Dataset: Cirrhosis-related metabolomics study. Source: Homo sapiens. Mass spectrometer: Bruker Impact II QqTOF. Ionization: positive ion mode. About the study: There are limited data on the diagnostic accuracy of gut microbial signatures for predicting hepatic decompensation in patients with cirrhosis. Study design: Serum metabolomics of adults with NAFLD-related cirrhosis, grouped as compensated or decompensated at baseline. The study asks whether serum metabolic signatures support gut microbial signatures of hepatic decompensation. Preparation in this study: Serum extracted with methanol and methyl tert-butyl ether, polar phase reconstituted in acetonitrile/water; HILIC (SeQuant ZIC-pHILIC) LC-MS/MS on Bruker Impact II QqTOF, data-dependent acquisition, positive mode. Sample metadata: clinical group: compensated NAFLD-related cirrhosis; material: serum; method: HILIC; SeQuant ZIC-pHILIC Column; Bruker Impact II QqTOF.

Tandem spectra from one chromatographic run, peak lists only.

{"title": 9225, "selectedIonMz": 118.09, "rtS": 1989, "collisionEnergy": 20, "mz": [72.08], "intensity": [9999]}

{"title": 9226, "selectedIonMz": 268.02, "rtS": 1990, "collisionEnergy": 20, "mz": [250.99, 223.98, 241.99, 251.99, 196.97], "intensity": [9999, 6508, 5395, 2488, 1151]}

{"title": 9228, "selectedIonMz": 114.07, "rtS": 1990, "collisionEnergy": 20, "mz": [70.07, 114.07], "intensity": [9999, 9272]}

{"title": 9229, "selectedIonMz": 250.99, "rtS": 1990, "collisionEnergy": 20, "mz": [223.98, 196.97, 241.99, 250.99], "intensity": [9999, 8564, 7865, 5786]}

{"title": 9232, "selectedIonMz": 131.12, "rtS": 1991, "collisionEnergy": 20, "mz": [86.10, 89.08], "intensity": [9999, 3274]}

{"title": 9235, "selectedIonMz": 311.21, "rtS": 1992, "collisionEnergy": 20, "mz": [91.06, 311.21, 149.03], "intensity": [9999, 5634, 2849]}

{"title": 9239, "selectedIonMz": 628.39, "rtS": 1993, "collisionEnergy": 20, "mz": [628.38], "intensity": [9999]}

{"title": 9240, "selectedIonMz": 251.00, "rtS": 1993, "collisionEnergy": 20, "mz": [223.98, 241.99, 196.97, 250.99], "intensity": [9999, 8471, 5727, 3762]}

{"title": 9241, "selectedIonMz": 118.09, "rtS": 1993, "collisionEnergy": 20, "mz": [72.08], "intensity": [9999]}

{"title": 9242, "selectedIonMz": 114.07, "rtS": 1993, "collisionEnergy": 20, "mz": [70.07, 114.07], "intensity": [9999, 8227]}

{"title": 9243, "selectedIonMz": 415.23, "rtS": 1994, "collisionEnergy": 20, "mz": [119.09], "intensity": [9999]}

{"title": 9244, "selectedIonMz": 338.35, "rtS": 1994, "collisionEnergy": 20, "mz": [338.35, 90.06], "intensity": [9999, 7104]}

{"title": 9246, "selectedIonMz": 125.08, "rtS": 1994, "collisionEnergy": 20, "mz": [125.08], "intensity": [9999]}

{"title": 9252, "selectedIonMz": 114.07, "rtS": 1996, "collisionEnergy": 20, "mz": [114.07, 70.07], "intensity": [9999, 7856]}

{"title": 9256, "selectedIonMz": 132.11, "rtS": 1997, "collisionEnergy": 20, "mz": [86.10, 89.07], "intensity": [9999, 2154]}

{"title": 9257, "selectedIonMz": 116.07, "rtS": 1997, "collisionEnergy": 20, "mz": [72.08, 70.07], "intensity": [9999, 2173]}

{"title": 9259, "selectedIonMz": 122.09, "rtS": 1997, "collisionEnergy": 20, "mz": [122.10], "intensity": [9999]}

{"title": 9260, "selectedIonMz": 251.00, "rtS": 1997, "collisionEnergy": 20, "mz": [223.98, 241.99, 196.97, 250.99], "intensity": [9999, 8832, 5727, 5712]}

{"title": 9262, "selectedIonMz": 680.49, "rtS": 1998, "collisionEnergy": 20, "mz": [663.46, 664.47, 607.40], "intensity": [9999, 6591, 2153]}

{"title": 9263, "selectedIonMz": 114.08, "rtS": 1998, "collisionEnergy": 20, "mz": [114.07, 70.07], "intensity": [9999, 6069]}

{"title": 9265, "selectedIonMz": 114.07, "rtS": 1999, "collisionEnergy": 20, "mz": [70.07, 114.07], "intensity": [9999, 6874]}

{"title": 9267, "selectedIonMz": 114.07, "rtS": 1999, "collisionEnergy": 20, "mz": [114.07, 70.07], "intensity": [9999, 9496]}

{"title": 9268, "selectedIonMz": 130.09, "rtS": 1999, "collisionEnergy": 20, "mz": [86.10], "intensity": [9999]}

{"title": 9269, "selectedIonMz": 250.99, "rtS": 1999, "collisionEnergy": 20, "mz": [223.98, 241.99, 196.97, 250.99], "intensity": [9999, 9477, 8110, 6533]}

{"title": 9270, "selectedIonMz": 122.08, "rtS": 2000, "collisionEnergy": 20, "mz": [122.10], "intensity": [9999]}

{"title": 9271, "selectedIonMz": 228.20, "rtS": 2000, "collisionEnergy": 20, "mz": [95.09, 109.11, 81.07], "intensity": [9999, 5986, 4853]}

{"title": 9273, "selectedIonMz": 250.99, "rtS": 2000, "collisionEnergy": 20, "mz": [241.99, 223.98, 196.97, 250.99], "intensity": [9999, 9491, 5414, 3100]}

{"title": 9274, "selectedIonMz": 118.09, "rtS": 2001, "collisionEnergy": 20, "mz": [72.08], "intensity": [9999]}

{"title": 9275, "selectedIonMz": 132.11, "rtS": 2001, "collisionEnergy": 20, "mz": [86.10], "intensity": [9999]}

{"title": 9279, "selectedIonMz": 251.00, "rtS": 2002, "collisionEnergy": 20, "mz": [223.98, 241.99, 196.97, 250.99], "intensity": [9999, 9389, 4694, 4260]}

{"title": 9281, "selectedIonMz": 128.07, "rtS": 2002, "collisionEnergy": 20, "mz": [84.08], "intensity": [9999]}

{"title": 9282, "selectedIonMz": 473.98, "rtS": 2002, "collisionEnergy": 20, "mz": [464.96, 473.97], "intensity": [9999, 8305]}

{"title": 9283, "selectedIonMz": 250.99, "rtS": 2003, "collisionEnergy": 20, "mz": [223.98, 241.99, 196.97, 250.99], "intensity": [9999, 8271, 7226, 4816]}

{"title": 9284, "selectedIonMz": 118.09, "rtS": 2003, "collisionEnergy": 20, "mz": [72.08, 70.07], "intensity": [9999, 2320]}

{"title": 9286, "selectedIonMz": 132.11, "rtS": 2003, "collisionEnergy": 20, "mz": [86.10, 89.07], "intensity": [9999, 2300]}

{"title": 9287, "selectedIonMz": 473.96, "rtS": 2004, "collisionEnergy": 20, "mz": [473.96, 464.96], "intensity": [9999, 6445]}

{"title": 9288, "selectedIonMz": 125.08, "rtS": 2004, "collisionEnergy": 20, "mz": [125.08], "intensity": [9999]}

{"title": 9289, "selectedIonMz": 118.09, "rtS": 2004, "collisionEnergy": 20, "mz": [72.08], "intensity": [9999]}

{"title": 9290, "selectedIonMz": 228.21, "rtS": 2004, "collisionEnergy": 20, "mz": [95.09, 81.07, 109.11, 67.06], "intensity": [9999, 6030, 5839, 5327]}

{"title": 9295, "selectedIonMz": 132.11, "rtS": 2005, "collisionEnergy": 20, "mz": [86.10], "intensity": [9999]}

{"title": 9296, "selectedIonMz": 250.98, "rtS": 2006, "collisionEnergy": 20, "mz": [223.98, 241.99, 196.97, 250.99], "intensity": [9999, 7133, 6303, 5966]}

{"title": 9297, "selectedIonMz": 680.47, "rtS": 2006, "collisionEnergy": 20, "mz": [663.46, 664.47, 607.40, 608.40, 665.48], "intensity": [9999, 4648, 1965, 1132, 830]}

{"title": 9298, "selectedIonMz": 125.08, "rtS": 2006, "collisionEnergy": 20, "mz": [125.08], "intensity": [9999]}

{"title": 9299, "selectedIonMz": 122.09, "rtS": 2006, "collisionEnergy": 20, "mz": [122.10], "intensity": [9999]}

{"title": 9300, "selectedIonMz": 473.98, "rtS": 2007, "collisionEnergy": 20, "mz": [473.96], "intensity": [9999]}

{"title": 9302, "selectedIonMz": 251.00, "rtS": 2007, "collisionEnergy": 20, "mz": [223.98, 241.99, 196.97, 250.99], "intensity": [9999, 9140, 5361, 4045]}

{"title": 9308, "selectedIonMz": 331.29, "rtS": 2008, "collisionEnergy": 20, "mz": [91.06, 149.03], "intensity": [9999, 3222]}

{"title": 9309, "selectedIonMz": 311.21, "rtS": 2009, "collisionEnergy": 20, "mz": [91.06, 311.21, 149.03], "intensity": [9999, 3725, 3686]}

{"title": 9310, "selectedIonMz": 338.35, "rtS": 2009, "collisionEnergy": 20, "mz": [338.35, 90.06], "intensity": [9999, 8261]}

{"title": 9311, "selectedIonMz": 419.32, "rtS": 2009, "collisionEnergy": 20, "mz": [171.14], "intensity": [9999]}

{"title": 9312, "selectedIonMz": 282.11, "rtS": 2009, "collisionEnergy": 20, "mz": [282.11, 73.03], "intensity": [9999, 9774]}

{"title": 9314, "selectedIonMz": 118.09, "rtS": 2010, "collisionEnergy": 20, "mz": [72.08, 70.07], "intensity": [9999, 1672]}

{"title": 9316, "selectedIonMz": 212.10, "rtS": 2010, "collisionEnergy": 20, "mz": [212.10], "intensity": [9999]}

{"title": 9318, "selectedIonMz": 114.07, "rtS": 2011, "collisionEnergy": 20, "mz": [114.07, 70.07], "intensity": [9999, 9325]}

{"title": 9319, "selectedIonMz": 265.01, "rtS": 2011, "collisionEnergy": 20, "mz": [250.99, 223.98, 241.99, 251.99, 196.97], "intensity": [9999, 7016, 5576, 2859, 1745]}

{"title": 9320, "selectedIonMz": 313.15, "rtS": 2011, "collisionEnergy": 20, "mz": [91.06, 311.21, 149.03], "intensity": [9999, 2345, 2131]}

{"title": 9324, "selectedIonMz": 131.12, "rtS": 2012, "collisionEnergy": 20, "mz": [86.10, 89.08], "intensity": [9999, 1545]}

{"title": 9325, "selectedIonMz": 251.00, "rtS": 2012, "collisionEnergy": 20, "mz": [223.98, 241.99, 196.97, 250.99], "intensity": [9999, 8861, 5678, 4182]}

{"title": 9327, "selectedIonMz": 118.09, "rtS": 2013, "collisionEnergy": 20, "mz": [72.08], "intensity": [9999]}

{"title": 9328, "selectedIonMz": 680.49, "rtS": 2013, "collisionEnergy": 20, "mz": [663.46, 664.47, 607.40, 665.47, 608.40], "intensity": [9999, 4807, 1459, 1246, 1168]}
